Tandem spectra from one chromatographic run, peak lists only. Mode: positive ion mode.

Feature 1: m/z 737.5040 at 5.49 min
89.059	6.7
129.072	4.2
145.101	4.2
168.083	5.0
299.259	4.9
371.171	4.8
427.149	4.5
621.324	4.6
679.296	5.2
737.504	100.0

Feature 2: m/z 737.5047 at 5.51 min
223.189	2.3
297.185	3.4
299.238	2.1
379.188	2.1
411.928	2.3
439.206	2.5
702.390	2.0
734.484	2.8
735.486	4.1
737.503	100.0

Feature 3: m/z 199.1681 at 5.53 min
88.069	3.4
95.086	12.8
102.089	6.4
126.951	5.1
174.970	7.5
176.964	6.2
199.170	100.0

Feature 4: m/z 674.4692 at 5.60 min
89.059	5.3
133.083	9.3
199.169	100.0
200.171	16.7
507.275	2.8
657.441	8.3
658.450	4.2
674.468	55.4

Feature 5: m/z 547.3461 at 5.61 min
177.126	0.9
184.071	1.1
199.166	2.3
200.168	0.8
376.204	0.8
503.337	1.3
527.367	1.9
528.397	0.8
545.364	11.9
547.346	100.0

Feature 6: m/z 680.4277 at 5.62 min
111.117	5.0
371.169	6.1
501.248	5.5
561.266	10.7
599.182	4.8
621.282	11.5
654.062	8.1
672.389	5.0
674.057	4.9
680.429	100.0

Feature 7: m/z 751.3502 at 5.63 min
177.111	11.8
371.165	15.5
451.236	11.8
520.261	12.3
691.310	15.5
691.344	15.7
692.345	12.1
693.335	12.9
748.419	15.2
751.354	100.0

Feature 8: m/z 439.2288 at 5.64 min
135.117	5.0
177.163	15.1
199.168	4.7
319.187	14.2
377.232	9.9
379.208	22.9
423.332	4.6
437.196	6.0
437.248	23.5
439.231	100.0

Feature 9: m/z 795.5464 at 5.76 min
232.130	2.5
282.277	3.1
313.271	13.2
454.293	14.2
455.298	3.1
694.485	2.7
791.595	2.9
793.193	2.5
793.483	6.2
795.547	100.0

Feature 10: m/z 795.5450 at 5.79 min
117.090	2.4
133.086	2.5
282.279	4.3
313.272	5.8
314.280	2.6
454.298	9.0
455.285	2.2
791.588	5.2
791.996	2.4
795.545	100.0

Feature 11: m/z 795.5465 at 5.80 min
87.042	2.6
89.057	2.6
133.084	3.4
313.273	4.2
454.291	6.2
791.592	2.5
792.565	7.9
793.485	2.4
793.553	2.7
795.548	100.0

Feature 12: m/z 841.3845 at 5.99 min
279.209	18.4
339.231	14.6
502.286	14.5
541.295	6.8
601.284	6.7
721.354	7.9
781.366	25.5
782.364	10.4
839.404	31.6
841.386	100.0

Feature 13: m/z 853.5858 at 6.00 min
282.281	5.2
302.302	5.5
493.250	5.8
675.370	5.7
677.347	5.9
793.344	6.3
793.389	7.8
850.516	5.2
851.561	6.6
853.591	100.0

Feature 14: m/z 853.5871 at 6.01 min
157.097	3.2
177.106	3.1
352.243	3.3
433.237	3.4
758.426	3.0
780.916	3.8
793.370	3.4
849.626	3.7
851.419	3.9
853.587	100.0

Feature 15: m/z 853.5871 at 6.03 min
89.059	3.6
133.086	3.9
351.227	4.1
452.082	3.1
553.294	3.4
734.349	3.1
795.409	3.2
850.562	4.1
851.420	4.4
853.586	100.0

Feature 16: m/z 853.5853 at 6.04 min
161.097	2.9
177.120	2.3
512.278	4.1
525.274	2.2
787.455	2.4
849.636	3.4
850.520	2.2
851.437	2.3
851.555	2.7
853.587	100.0

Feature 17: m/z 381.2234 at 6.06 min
120.031	3.9
251.230	3.5
262.176	3.2
321.199	22.3
323.212	3.6
336.285	3.1
341.152	3.5
341.215	4.0
379.245	6.6
381.225	100.0

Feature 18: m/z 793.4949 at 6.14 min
89.058	38.0
121.064	12.0
133.084	46.2
177.111	27.8
221.136	19.1
227.199	17.7
247.205	24.8
291.229	20.1
790.999	100.0
791.500	97.5

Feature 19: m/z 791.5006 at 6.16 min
89.058	37.8
133.084	37.5
177.110	16.5
227.200	100.0
228.202	15.5
247.203	11.7
291.231	9.6
788.521	31.1
789.029	26.9
791.503	53.6

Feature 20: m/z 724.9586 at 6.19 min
89.058	30.2
133.084	31.1
177.112	27.1
227.199	100.0
247.206	14.5
291.233	15.0
722.480	23.3
722.982	24.2
723.429	20.2
724.960	66.9

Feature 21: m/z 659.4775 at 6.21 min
89.058	7.1
133.084	7.8
177.113	3.4
227.200	100.0
228.203	14.4
463.249	2.0
641.448	8.1
642.452	2.8
659.475	11.5

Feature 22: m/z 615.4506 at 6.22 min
89.058	6.2
133.085	6.9
177.110	3.5
227.200	100.0
228.203	12.4
597.423	11.1
598.424	3.3
615.452	10.9

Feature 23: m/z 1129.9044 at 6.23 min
195.137	5.0
249.183	4.8
263.200	4.1
323.273	6.2
341.283	11.8
359.294	100.0
360.298	26.5
735.593	5.4
753.603	25.1
754.606	12.9

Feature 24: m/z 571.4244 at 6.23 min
89.058	4.6
133.085	6.1
177.111	2.1
227.200	100.0
228.203	13.6
553.395	14.7
554.397	5.4
571.425	8.9

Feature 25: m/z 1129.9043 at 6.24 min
149.131	3.8
195.138	4.5
249.185	4.0
323.272	4.7
341.283	11.4
359.294	100.0
360.297	25.6
735.594	5.8
753.605	27.5
754.607	13.4

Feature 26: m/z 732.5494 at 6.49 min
113.132	29.8
133.084	36.6
144.077	36.6
177.106	42.6
375.261	22.6
437.269	24.3
617.318	25.1
656.377	24.7
677.355	29.8
732.549	100.0

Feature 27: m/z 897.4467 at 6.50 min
597.341	13.5
657.365	8.4
717.385	11.0
777.404	12.2
837.430	12.2
838.428	7.4
893.449	8.7
894.451	7.5
895.472	29.5
897.450	100.0

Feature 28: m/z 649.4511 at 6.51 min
89.058	7.1
121.063	5.3
133.082	5.1
215.180	4.9
351.235	4.6
531.287	6.6
591.326	9.5
646.397	4.8
647.068	6.3
649.450	100.0

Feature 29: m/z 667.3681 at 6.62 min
227.200	5.6
427.277	10.7
487.308	9.3
547.323	18.4
605.361	7.0
607.347	16.8
608.348	13.3
664.473	5.0
665.385	13.5
667.366	100.0

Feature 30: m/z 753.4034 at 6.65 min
453.294	8.7
513.318	8.7
573.346	7.8
633.363	13.6
692.401	7.8
693.388	17.8
749.411	8.0
749.463	10.6
751.421	23.1
753.405	100.0

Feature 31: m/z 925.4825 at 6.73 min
625.367	9.7
685.391	12.6
745.405	10.1
805.435	14.4
861.473	9.2
865.463	14.6
866.452	12.3
921.482	21.0
923.496	27.1
925.481	100.0

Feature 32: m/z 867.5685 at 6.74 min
133.084	2.5
134.089	2.7
255.233	7.6
256.235	4.2
809.435	2.6
863.612	4.1
864.522	2.6
864.597	2.0
865.496	2.1
867.566	100.0

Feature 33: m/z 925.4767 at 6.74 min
565.348	9.1
625.375	7.7
685.395	13.3
745.422	10.3
805.435	14.9
865.462	19.2
921.505	9.5
922.025	8.0
923.496	30.7
925.480	100.0

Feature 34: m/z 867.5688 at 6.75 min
89.055	1.9
133.084	1.8
177.112	1.2
255.230	4.8
256.235	3.4
863.613	5.7
864.538	1.5
864.610	2.7
865.620	2.2
867.567	100.0

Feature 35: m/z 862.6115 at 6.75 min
87.044	3.6
89.061	10.0
131.069	4.4
133.084	12.2
177.113	3.2
253.218	3.9
255.232	100.0
256.231	18.3
639.355	3.0
862.612	58.9

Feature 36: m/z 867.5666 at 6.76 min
133.085	0.9
255.232	6.0
256.232	4.6
265.162	0.9
863.618	4.0
864.505	1.2
864.618	3.6
865.477	1.4
865.537	1.8
867.566	100.0

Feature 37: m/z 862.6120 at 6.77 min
89.058	6.6
133.083	10.2
177.110	3.1
255.192	4.4
255.231	100.0
256.234	18.3
299.254	5.2
387.307	2.6
862.615	31.2

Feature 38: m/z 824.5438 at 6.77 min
89.058	2.4
183.115	1.2
255.233	2.1
256.231	3.0
261.238	1.2
595.329	2.1
763.383	1.6
820.590	1.9
822.547	1.4
824.543	100.0

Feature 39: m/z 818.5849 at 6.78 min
89.058	4.0
133.085	13.4
177.112	4.7
255.231	100.0
256.233	19.2
337.288	4.3
517.353	3.6
595.328	3.9
801.558	6.3
818.586	79.4

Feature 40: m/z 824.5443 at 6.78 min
133.089	1.4
177.114	2.3
255.232	3.2
256.231	4.4
595.329	4.2
765.404	1.3
820.586	1.6
824.544	100.0

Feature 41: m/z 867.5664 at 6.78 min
81.070	1.4
177.112	2.5
255.234	5.7
256.235	4.1
257.237	2.1
863.615	4.1
864.521	2.0
864.611	2.8
865.469	1.6
867.567	100.0

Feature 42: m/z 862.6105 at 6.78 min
89.058	11.4
133.086	15.8
175.095	3.8
177.114	3.8
221.145	3.4
255.232	100.0
256.232	13.5
700.467	3.8
845.603	4.7
862.608	45.0

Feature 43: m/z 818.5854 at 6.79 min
89.058	9.7
133.085	7.6
177.114	3.6
255.232	100.0
256.234	15.6
637.399	3.5
757.447	5.1
801.560	6.0
802.562	3.3
818.584	71.0

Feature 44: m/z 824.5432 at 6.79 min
89.056	1.5
256.236	2.0
469.337	1.3
763.396	1.3
765.437	1.6
820.586	2.2
821.436	2.1
824.544	100.0

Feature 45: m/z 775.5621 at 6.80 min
89.058	7.4
133.086	7.3
255.231	100.0
256.233	15.0
551.298	2.5
757.524	5.7
775.560	12.8

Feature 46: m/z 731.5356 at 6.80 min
89.058	8.2
133.085	7.0
177.111	3.0
255.231	100.0
256.234	25.2
257.238	2.5
299.258	2.5
507.281	2.6
713.509	5.8
731.540	18.9

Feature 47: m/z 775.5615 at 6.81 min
89.058	5.6
133.084	8.4
177.106	2.2
255.231	100.0
256.234	15.7
551.304	3.0
757.526	4.4
758.529	2.2
775.567	16.4

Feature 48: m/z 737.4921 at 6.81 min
735.487	100.0
737.495	10.3

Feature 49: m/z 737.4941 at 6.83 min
735.488	100.0
737.494	10.3

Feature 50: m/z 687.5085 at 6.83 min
89.058	4.3
133.085	5.6
177.111	3.7
255.232	100.0
256.235	14.6
669.482	11.7
670.483	4.3
687.511	27.7

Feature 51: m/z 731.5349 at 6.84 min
89.060	5.0
133.085	6.7
255.231	100.0
256.234	17.9
257.237	2.2
299.256	3.5
671.407	2.7
713.504	4.2
714.506	2.8
731.535	14.8

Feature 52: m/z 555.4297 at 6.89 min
133.084	2.8
255.231	100.0
256.234	18.3
537.401	13.1
538.402	5.2
555.430	6.0

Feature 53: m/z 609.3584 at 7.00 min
177.169	8.3
227.198	6.9
241.949	8.2
427.322	8.6
429.298	15.5
489.316	19.3
549.339	48.8
591.672	7.1
607.387	15.4
609.364	100.0

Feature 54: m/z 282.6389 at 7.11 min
127.050	9.3
193.081	12.0
207.091	16.7
216.099	10.2
222.113	48.8
223.111	13.6
229.124	11.4
242.123	18.5
252.124	100.0
264.122	12.0

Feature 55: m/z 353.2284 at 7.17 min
75.023	10.1
81.067	6.6
109.099	30.4
111.115	6.3
129.076	9.3
145.068	6.3
310.304	10.4
331.301	15.3
351.306	7.7
353.230	100.0

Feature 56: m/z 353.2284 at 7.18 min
75.024	5.7
79.054	6.6
87.048	6.8
99.027	3.7
111.065	3.6
206.110	5.7
313.291	6.5
331.310	11.0
351.269	11.5
353.231	100.0

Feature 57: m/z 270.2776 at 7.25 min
85.102	2.7
87.861	4.7
97.101	3.1
195.104	2.7
211.208	3.7
212.204	3.7
227.138	2.7
228.235	12.1
253.238	3.6
270.279	100.0

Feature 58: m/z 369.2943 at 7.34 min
122.071	6.9
133.097	6.6
149.135	12.0
161.128	6.6
182.089	6.6
183.180	7.1
197.143	8.4
269.198	6.4
367.341	10.8
369.296	100.0

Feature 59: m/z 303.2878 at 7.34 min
89.058	25.0
107.068	100.0
111.111	32.5
161.133	27.5
164.019	42.5
170.118	25.0
173.124	21.3
179.848	31.2
283.312	26.2
284.281	75.0

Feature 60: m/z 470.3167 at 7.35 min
81.066	23.5
85.103	23.0
205.198	25.6
268.210	18.3
283.261	100.0
322.314	26.9
340.215	17.8
367.710	17.8
377.149	20.0
470.320	70.4

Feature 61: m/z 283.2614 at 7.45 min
111.117	7.0
121.102	8.7
162.904	7.0
207.170	6.7
210.878	7.6
241.255	9.3
242.290	7.8
243.128	7.6
281.302	8.4
283.263	100.0

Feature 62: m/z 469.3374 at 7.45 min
107.089	16.2
133.081	26.0
141.125	17.3
155.070	20.2
159.095	28.9
188.070	33.5
205.092	100.0
247.248	26.0
322.313	19.6
411.301	16.2

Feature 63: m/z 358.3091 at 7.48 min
81.069	6.9
101.900	9.5
102.089	7.5
109.097	8.6
123.117	6.6
170.143	10.0
259.214	7.5
339.869	8.0
356.350	6.4
358.310	100.0

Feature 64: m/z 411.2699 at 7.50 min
95.091	8.9
143.112	5.1
202.029	5.6
231.217	5.9
255.211	8.3
349.251	12.1
395.316	6.7
409.388	12.9
411.271	100.0

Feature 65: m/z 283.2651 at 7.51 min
85.103	7.0
97.062	6.5
127.145	14.0
151.142	7.7
167.182	6.8
224.022	6.1
241.168	6.1
254.887	6.3
260.868	7.5
283.262	100.0

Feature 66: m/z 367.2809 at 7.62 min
147.119	3.9
156.179	6.2
213.189	4.3
229.157	3.9
243.203	3.2
246.975	3.3
347.327	5.4
349.305	4.2
365.293	8.6
367.284	100.0

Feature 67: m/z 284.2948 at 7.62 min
109.100	96.4
115.076	100.0
157.099	71.4
259.896	67.9
268.225	92.9

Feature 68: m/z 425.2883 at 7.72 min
81.068	4.7
95.081	3.4
138.134	4.5
159.076	4.7
219.193	4.2
240.187	3.5
323.207	4.4
380.316	4.2
389.324	4.0
425.288	100.0

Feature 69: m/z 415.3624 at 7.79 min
122.104	10.6
151.075	100.0
152.074	18.9
191.105	21.2
205.120	16.0
309.283	12.8
310.281	12.5
345.277	11.2
413.324	15.1
415.361	18.9

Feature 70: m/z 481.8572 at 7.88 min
87.042	16.7
109.098	19.0
133.086	16.4
173.148	12.3
311.247	14.1
311.297	100.0
312.299	14.5
351.194	21.2
463.404	28.6
480.305	12.6

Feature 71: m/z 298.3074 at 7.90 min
83.089	3.3
84.082	1.7
95.087	1.9
116.109	4.1
173.136	2.1
254.290	2.1
256.263	76.4
257.263	14.7
282.313	4.2
298.310	100.0

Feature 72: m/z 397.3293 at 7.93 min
81.065	5.4
135.110	4.8
145.097	5.9
156.096	7.2
199.150	7.2
229.185	5.0
269.932	6.3
318.024	6.3
329.220	6.3
397.331	100.0

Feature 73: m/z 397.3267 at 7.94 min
133.099	3.0
171.069	6.3
191.170	3.5
211.107	3.0
338.302	3.9
339.286	5.0
359.328	3.4
379.345	4.8
395.380	5.8
397.328	100.0

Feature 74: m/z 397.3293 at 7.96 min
81.069	10.6
123.078	5.2
133.102	6.4
149.086	4.2
165.125	4.6
205.094	5.4
271.236	4.4
285.215	4.6
335.293	5.6
397.329	100.0

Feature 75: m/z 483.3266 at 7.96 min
81.067	9.1
143.094	4.7
159.118	6.0
239.805	5.6
253.173	5.6
339.787	8.9
480.540	8.1
481.267	4.6
481.355	24.7
483.329	100.0

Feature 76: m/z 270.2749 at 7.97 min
85.099	88.9
172.089	100.0
214.208	81.5
268.298	70.4

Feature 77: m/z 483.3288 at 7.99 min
86.095	3.0
87.041	8.3
163.144	3.2
377.280	3.0
462.534	2.7
480.566	3.6
481.287	4.3
481.362	3.8
481.548	3.1
483.328	100.0

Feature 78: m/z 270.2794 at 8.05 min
111.116	4.8
139.118	10.1
224.239	5.3
252.269	8.0
270.279	100.0

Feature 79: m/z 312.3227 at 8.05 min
88.074	6.2
97.099	2.8
167.111	4.0
171.106	3.8
173.985	5.2
201.169	4.1
239.238	3.0
295.138	5.0
310.303	15.8
312.326	100.0

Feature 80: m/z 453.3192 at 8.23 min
98.986	7.0
133.082	5.0
144.933	6.3
236.239	5.3
237.241	7.3
331.180	4.8
340.130	5.2
377.279	4.8
433.313	5.2
453.319	100.0

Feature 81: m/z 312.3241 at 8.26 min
81.067	12.4
111.117	3.6
309.905	5.0
310.121	5.2
310.282	4.5
310.308	4.3
312.327	100.0

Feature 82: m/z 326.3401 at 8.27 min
83.083	5.3
89.057	11.4
107.082	7.8
116.104	4.8
117.039	7.8
157.109	5.7
260.745	5.3
284.289	17.3
310.312	5.3
326.343	100.0

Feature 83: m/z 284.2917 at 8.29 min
97.100	5.9
114.088	8.4
131.163	7.6
134.099	6.2
156.107	7.0
237.226	9.2
242.247	4.9
265.252	6.8
284.294	100.0

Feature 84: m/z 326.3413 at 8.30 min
98.982	7.3
107.065	10.6
117.030	6.1
211.028	9.7
225.110	6.4
235.202	7.3
243.209	6.7
310.316	16.1
324.322	11.2
326.345	100.0

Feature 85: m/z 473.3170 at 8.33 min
249.066	51.9
250.069	11.4
305.128	43.3
306.130	11.7
361.193	100.0
362.196	27.0
417.254	58.0
418.258	11.7
471.334	9.4
473.318	55.3

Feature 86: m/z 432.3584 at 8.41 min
98.983	72.6
151.074	21.2
152.081	19.2
164.083	32.5
173.096	8.2
189.089	10.7
191.106	100.0
217.120	7.7
430.373	13.6
432.360	87.9

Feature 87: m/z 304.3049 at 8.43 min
80.048	4.5
221.116	2.2
245.044	3.5
290.062	2.3
302.245	1.9
302.312	4.0
304.301	100.0

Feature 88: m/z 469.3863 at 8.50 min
243.184	0.9
250.255	1.5
264.273	1.4
429.370	1.0
446.433	1.0
450.432	2.3
466.535	3.1
467.269	1.2
467.334	11.0
469.387	100.0

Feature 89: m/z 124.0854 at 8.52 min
83.061	13.0
124.085	100.0

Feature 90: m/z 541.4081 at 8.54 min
87.044	11.7
177.106	7.2
268.787	7.8
282.282	10.2
282.319	7.2
283.244	7.6
283.278	12.5
538.536	12.1
539.388	8.4
541.407	100.0

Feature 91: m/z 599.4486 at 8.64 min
87.043	10.6
115.109	12.8
117.090	9.5
173.151	21.1
175.131	7.2
185.135	6.7
214.157	6.0
233.169	6.0
597.434	24.9
599.449	100.0

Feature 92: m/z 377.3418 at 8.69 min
85.098	11.4
88.046	9.2
111.043	7.1
124.051	19.0
137.058	9.0
149.133	7.1
185.125	6.5
195.120	17.9
225.164	12.8
377.342	100.0

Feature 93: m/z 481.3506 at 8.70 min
87.043	10.1
98.985	8.6
167.984	5.9
255.282	7.8
289.227	6.3
339.071	6.3
349.309	5.7
382.170	7.3
464.443	7.8
481.354	100.0

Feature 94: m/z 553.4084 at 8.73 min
89.056	5.1
117.088	5.9
157.123	3.5
175.138	7.6
255.237	3.6
273.197	4.0
282.289	3.4
534.472	4.3
550.403	3.4
553.408	100.0

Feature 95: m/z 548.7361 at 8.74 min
108.085	11.0
114.093	11.0
117.090	100.0
146.111	22.4
175.131	54.5
199.166	22.7
227.199	59.5
233.173	49.2
234.181	17.1
324.289	11.7

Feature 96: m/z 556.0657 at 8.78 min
117.089	35.0
124.085	9.3
175.131	15.9
186.123	17.4
204.152	9.0
215.146	13.0
357.274	21.1
389.249	11.1
553.407	100.0
554.415	46.7

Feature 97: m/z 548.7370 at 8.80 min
87.042	8.2
115.072	11.5
117.089	100.0
118.094	11.3
146.108	10.7
159.133	10.3
173.153	8.6
175.133	64.0
195.145	8.6
233.178	18.9

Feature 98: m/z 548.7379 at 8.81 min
99.077	22.3
117.090	100.0
118.092	7.0
137.102	7.3
146.111	19.7
175.131	61.3
213.145	4.4
233.175	17.3
234.176	4.5
523.382	5.5

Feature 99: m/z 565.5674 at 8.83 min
117.086	10.2
175.131	11.6
282.279	100.0
283.280	12.1
299.314	17.7
309.326	25.4
310.307	83.3
311.301	12.2
327.335	22.1
565.569	68.4

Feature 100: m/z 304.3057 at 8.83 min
80.048	100.0
107.079	25.4
145.098	17.7
198.879	20.0
302.153	12.3

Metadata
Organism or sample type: Homo sapiens
Instrument: maXis
Preparation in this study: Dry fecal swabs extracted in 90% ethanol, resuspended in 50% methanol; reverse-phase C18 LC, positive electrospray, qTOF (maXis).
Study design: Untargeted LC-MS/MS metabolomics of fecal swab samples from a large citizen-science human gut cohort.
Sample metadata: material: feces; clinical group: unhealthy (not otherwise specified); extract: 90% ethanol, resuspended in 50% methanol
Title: AmericanGut3K dataset
MassIVE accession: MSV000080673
